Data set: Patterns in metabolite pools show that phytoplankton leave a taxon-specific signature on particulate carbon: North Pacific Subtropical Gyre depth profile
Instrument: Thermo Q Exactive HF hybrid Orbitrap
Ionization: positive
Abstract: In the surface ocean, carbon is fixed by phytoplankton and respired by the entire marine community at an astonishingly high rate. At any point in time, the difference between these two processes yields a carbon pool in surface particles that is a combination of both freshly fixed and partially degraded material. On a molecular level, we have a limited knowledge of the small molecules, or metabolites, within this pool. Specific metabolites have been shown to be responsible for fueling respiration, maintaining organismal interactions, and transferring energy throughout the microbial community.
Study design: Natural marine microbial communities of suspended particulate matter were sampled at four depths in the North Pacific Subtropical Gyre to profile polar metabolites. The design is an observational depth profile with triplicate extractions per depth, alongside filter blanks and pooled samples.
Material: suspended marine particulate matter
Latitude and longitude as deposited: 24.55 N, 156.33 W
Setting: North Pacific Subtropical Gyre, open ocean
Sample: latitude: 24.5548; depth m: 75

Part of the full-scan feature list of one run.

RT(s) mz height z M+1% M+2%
1 101.097 3.6e6 - - -
2 114.074 1.0e6 - - -
2 159.030 8.8e5 1 8 -
3 99.081 8.0e5 - - -
4 123.079 1.8e7 1 7 -
4 124.087 1.5e7 1 7 -
4 179.093 8.9e6 1 9 -
4 107.061 2.7e6 1 7 -
4 112.051 2.4e6 - - -
4 161.082 2.2e6 1 8 -
4 100.064 2.0e6 1 4 -
4 126.066 1.0e6 1 6 -
4 120.056 8.6e5 1 7 -
4 125.071 7.2e5 - - -
5 151.035 9.3e5 - - -
6 95.050 6.4e6 - - -
6 118.065 4.9e6 1 8 -
6 113.964 4.2e6 - - -
6 111.092 2.1e6 - - -
6 99.056 1.8e6 - - -
6 140.082 1.5e6 - - -
6 113.071 1.0e6 - - -
6 131.974 9.8e5 - - -
6 125.082 9.6e5 - - -
6 210.058 9.2e5 1 8 -
6 122.072 7.2e5 1 6 -
7 126.103 2.0e6 - - -
9 126.103 2.3e6 - - -
9 128.118 1.0e6 - - -
9 147.076 9.4e5 - - -
10 99.081 7.3e5 - - -
10 136.022 8.6e5 - - -
12 102.092 1.9e6 - - -
13 100.076 1.8e6 - - -
13 128.118 9.2e5 1 6 -
13 131.082 4.0e6 1 5 1
13 126.103 2.3e6 - - -
13 98.072 1.5e6 1 4 -
13 103.087 1.3e6 - - -
13 129.066 1.3e6 - - -
13 119.082 1.1e6 - - -
13 142.098 8.5e5 - - -
13 116.071 8.4e5 - - -
14 228.069 2.7e6 1 10 4
15 163.133 5.4e6 - - -
16 101.071 3.4e6 - - -
16 126.103 2.3e6 1 6 -
19 154.990 3.8e6 - - -
20 128.118 9.4e5 - - -
22 126.103 2.2e6 - - -
24 136.062 7.5e5 - - -
25 182.985 2.4e6 1 5 -
26 117.066 9.9e5 - - -
32 127.039 8.7e5 - - -
32 126.103 2.2e6 - - -
34 195.025 7.1e5 - - -
35 146.030 2.5e7 1 13 13
35 169.046 1.9e7 1 5 13
35 105.004 7.6e6 - - -
35 197.041 7.3e6 - - -
35 156.014 5.7e6 - - -
35 95.050 5.4e6 - - -
35 231.108 3.1e6 - - -
35 323.091 3.0e6 - - -
35 171.149 2.6e6 - - -
35 170.047 2.3e6 - - -
35 114.092 2.1e6 - - -
35 293.962 2.1e6 - - -
35 197.992 1.2e6 - - -
35 170.041 1.1e6 - - -
35 158.154 9.7e5 - - -
35 364.118 7.9e5 - - -
35 128.019 9.4e7 1 3 13
35 192.062 3.1e7 1 11 13
35 265.016 1.3e7 1 24 25
35 242.000 5.6e6 1 25 27
35 327.962 2.1e6 2 59 -
35 103.051 2.0e6 - - -
35 267.994 1.5e6 - - -
35 231.517 1.2e6 - - -
35 387.931 1.1e6 - - -
35 223.989 9.4e5 - - -
35 274.460 8.0e5 2 47 -
35 154.514 1.3e7 2 11 -
35 211.004 8.7e6 2 37 -
35 212.003 3.3e6 2 25 -
35 260.463 2.6e6 2 49 -
35 180.574 2.5e6 - - -
35 199.496 2.2e6 - - -
35 352.453 1.5e6 2 56 -
35 351.454 1.5e6 - - -
35 190.490 1.5e6 2 33 -
35 273.462 1.3e6 2 51 -
35 351.954 1.2e6 - - -
35 328.961 1.2e6 2 62 -
35 388.431 1.1e6 - - -
35 388.930 1.1e6 - - -
35 291.485 1.1e6 2 52 -
35 279.978 1.0e6 - - -
35 199.996 1.0e6 - - -
